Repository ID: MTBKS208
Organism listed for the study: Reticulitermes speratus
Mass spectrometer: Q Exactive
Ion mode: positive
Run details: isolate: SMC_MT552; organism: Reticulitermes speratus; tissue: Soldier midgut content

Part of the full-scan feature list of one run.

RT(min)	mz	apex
14.20	287.889	3.0e4
14.20	358.996	2.8e4
14.20	382.839	2.7e4
14.20	297.082	2.2e4
14.23	614.484	4.6e4
14.23	333.974	3.3e4
14.23	226.012	2.6e4
14.26	433.379	4.1e4
14.26	291.991	3.5e4
14.26	482.287	2.5e4
14.26	292.028	2.4e4
14.34	408.332	2.8e4
14.34	277.910	2.2e4
14.36	376.306	3.5e4
14.36	413.288	3.2e4
14.39	322.029	2.1e4
14.41	412.378	4.5e4
14.41	392.313	4.3e4
14.41	408.288	3.3e4
14.41	384.347	2.9e4
14.44	338.907	2.9e4
14.44	337.330	2.8e4
14.44	698.440	2.5e4
14.44	403.232	2.3e4
14.50	304.230	4.9e4
14.50	432.296	3.7e4
14.50	251.185	2.5e4
14.57	374.303	5.7e4
14.57	544.337	3.6e4
14.57	315.141	2.8e4
14.60	550.351	8.5e4
14.60	513.843	2.7e4
14.60	332.068	2.1e4
14.63	340.321	2.1e4
14.66	341.905	3.4e4
14.68	555.354	3.0e4
14.72	355.877	3.2e4
14.74	449.278	7.2e4
14.74	438.379	5.0e4
14.74	311.946	2.5e4
